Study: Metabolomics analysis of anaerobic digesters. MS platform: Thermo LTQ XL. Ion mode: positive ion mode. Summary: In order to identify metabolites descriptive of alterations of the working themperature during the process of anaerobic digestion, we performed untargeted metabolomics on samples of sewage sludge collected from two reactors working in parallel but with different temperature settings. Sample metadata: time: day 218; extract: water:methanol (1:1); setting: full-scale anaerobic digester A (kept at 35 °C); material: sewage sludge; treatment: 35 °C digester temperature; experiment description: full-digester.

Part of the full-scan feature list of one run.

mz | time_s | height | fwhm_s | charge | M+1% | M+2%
120.966 | 5 | 9.0e3 | 9 | - | - | -
59.060 | 8 | 2.3e5 | 7 | - | - | -
325.073 | 8 | 1.5e4 | 10 | - | - | -
164.110 | 9 | 1.6e5 | 14 | - | - | -
171.149 | 15 | 1.0e5 | 36 | - | - | -
122.096 | 15 | 1.3e4 | 4 | - | - | -
268.097 | 15 | 1.2e4 | 6 | - | - | -
80.993 | 15 | 9.0e3 | 11 | - | - | -
195.122 | 16 | 2.4e4 | 8 | - | - | -
239.081 | 16 | 1.7e4 | 6 | - | - | -
244.190 | 16 | 1.3e4 | 6 | - | - | -
165.113 | 16 | 9.2e3 | 3 | - | - | -
60.044 | 17 | 3.3e5 | 8 | - | - | -
248.021 | 18 | 7.9e3 | 4 | - | - | -
59.060 | 19 | 1.9e5 | 10 | - | - | -
105.042 | 19 | 9.2e3 | 12 | - | - | -
260.933 | 23 | 1.8e5 | 19 | - | - | -
277.960 | 23 | 6.6e4 | 26 | - | - | -
262.929 | 23 | 1.9e4 | 21 | - | - | -
440.903 | 23 | 1.3e4 | 6 | - | - | -
281.863 | 23 | 9.6e3 | 19 | - | - | -
279.956 | 23 | 8.7e3 | 24 | - | - | -
180.976 | 24 | 2.2e4 | 18 | - | - | -
344.225 | 24 | 1.9e4 | 8 | - | - | -
89.079 | 24 | 9.0e3 | 16 | - | - | -
330.209 | 25 | 3.7e4 | 6 | 1 | 17 | -
316.194 | 25 | 1.7e4 | 6 | - | - | -
64.015 | 26 | 3.0e5 | 8 | - | - | -
164.110 | 26 | 1.3e5 | 8 | - | - | -
59.060 | 27 | 1.9e5 | 6 | - | - | -
149.022 | 27 | 2.5e4 | 12 | - | - | -
60.044 | 28 | 3.3e5 | 13 | - | - | -
292.905 | 28 | 1.6e4 | 17 | - | - | -
286.108 | 29 | 9.3e3 | 10 | - | - | -
196.971 | 29 | 8.4e3 | 14 | - | - | -
268.103 | 31 | 4.9e4 | 30 | 1 | 10 | 8
165.113 | 31 | 9.8e3 | 22 | - | - | -
268.097 | 31 | 8.1e3 | 10 | - | - | -
427.377 | 32 | 8.6e4 | 5 | - | - | -
481.275 | 32 | 1.3e4 | 5 | - | - | -
